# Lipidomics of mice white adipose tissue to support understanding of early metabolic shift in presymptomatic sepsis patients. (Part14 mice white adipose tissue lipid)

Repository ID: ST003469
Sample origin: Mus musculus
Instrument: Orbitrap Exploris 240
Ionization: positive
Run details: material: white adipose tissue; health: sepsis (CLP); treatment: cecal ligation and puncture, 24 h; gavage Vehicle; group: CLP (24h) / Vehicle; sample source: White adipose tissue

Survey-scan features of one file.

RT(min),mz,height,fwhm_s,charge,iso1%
0.54,241.215,1.9e6,3,-,-
0.55,265.196,3.4e6,3,2,41
0.55,315.204,3.4e6,3,2,36
0.55,406.785,2.7e6,3,2,71
0.55,529.385,1.9e6,3,-,-
0.55,258.170,1.1e6,3,-,-
0.56,456.793,2.0e6,4,2,53
0.56,608.385,1.2e6,4,-,-
0.56,376.774,1.2e6,3,-,-
0.56,365.919,6.4e5,3,-,-
0.56,445.288,4.1e5,3,-,-
0.57,432.280,2.1e6,3,-,-
0.57,293.191,1.8e6,3,-,-
0.57,322.212,1.5e6,3,-,-
0.57,643.416,1.5e6,3,-,-
0.57,528.409,1.3e6,3,-,-
0.57,520.333,1.1e6,3,-,-
0.57,564.359,1.1e6,2,-,-
0.57,652.411,7.8e5,3,-,-
0.58,283.175,3.5e6,3,-,-
0.58,239.149,3.2e6,4,-,-
0.58,217.106,2.4e6,6,-,-
0.58,388.254,2.1e6,3,-,-
0.58,344.228,1.8e6,3,-,-
0.58,476.306,1.4e6,3,-,-
0.58,327.201,1.4e6,2,-,-
0.59,474.270,3.6e6,2,-,-
0.59,213.139,2.7e6,3,-,-
0.59,434.780,2.4e6,4,-,-
0.59,743.432,2.4e6,5,-,-
0.59,330.228,1.8e6,5,-,-
0.60,347.204,3.0e6,3,-,-
0.60,513.809,2.1e6,5,-,-
0.61,240.080,3.2e6,4,-,-
0.61,227.451,1.5e6,5,-,-
0.61,228.232,9.6e5,5,-,-
0.62,398.769,3.2e6,3,-,-
0.62,471.306,2.4e6,3,-,-
0.62,298.201,2.0e6,5,-,-
0.62,655.399,1.7e6,4,-,-
0.62,216.123,1.4e6,6,-,-
0.63,226.081,1.9e6,4,-,-
0.63,1165.746,1.8e6,2,-,-
0.63,389.589,1.8e6,3,-,-
0.63,584.881,8.2e5,5,-,-
0.64,384.296,2.1e6,4,-,-
0.64,251.185,1.2e6,4,-,-
0.64,316.237,1.2e6,4,-,-
0.64,235.090,8.5e5,5,-,-
0.64,571.326,8.5e5,3,-,-
0.64,236.024,7.8e5,3,-,-
0.65,298.217,3.5e6,5,1,23
0.65,445.636,3.0e6,6,3,101
0.65,367.269,2.8e6,5,-,-
0.65,230.248,2.0e6,5,-,-
0.65,309.227,1.4e6,5,-,-
0.65,300.181,9.3e5,4,-,-
0.67,667.950,3.5e6,5,2,82
0.67,724.966,3.0e6,3,2,114
0.67,483.647,2.5e6,4,3,86
0.67,442.337,2.1e6,5,-,-
0.67,292.263,2.0e6,4,-,-
0.67,288.181,8.3e5,3,-,-
0.67,211.053,7.3e5,3,-,-
0.68,431.042,1.7e6,3,-,-
0.68,332.207,9.4e5,3,-,-
0.68,400.124,9.3e5,4,-,-
0.68,401.068,9.3e5,3,-,-
0.68,530.343,6.4e5,3,-,-
0.69,996.601,2.9e6,5,1,64
0.69,399.070,1.6e6,3,-,-
0.69,220.146,1.2e6,5,-,-
0.69,698.390,1.1e6,5,1,70
0.69,314.196,9.2e5,5,-,-
0.69,219.712,6.6e5,3,-,-
0.70,439.101,3.6e6,4,1,26
0.70,627.385,3.4e6,7,1,36
0.70,287.149,1.7e6,5,-,-
0.70,228.196,1.5e6,5,-,-
0.70,445.058,6.4e5,3,-,-
0.71,304.175,3.3e6,5,-,-
0.71,249.106,2.5e6,3,-,-
0.71,348.201,1.8e6,4,-,-
0.71,372.238,1.1e6,5,-,-
0.72,263.085,3.6e6,4,-,-
0.72,268.999,3.0e6,5,-,-
0.72,308.027,2.1e6,7,-,-
0.73,640.393,3.4e6,5,2,68
0.73,519.319,1.7e6,3,-,-
0.74,473.264,3.0e6,5,-,-
0.74,297.133,3.0e6,5,-,-
0.74,277.107,2.1e6,4,-,-
0.74,441.208,2.1e6,4,-,-
0.74,206.077,1.9e6,5,-,-
0.74,282.114,1.9e6,2,-,-
0.74,203.064,1.7e6,4,-,-
0.74,500.301,1.4e6,4,-,-
0.74,485.089,1.3e6,3,-,-
0.75,713.325,3.3e6,3,-,-
0.75,472.290,3.1e6,5,1,31
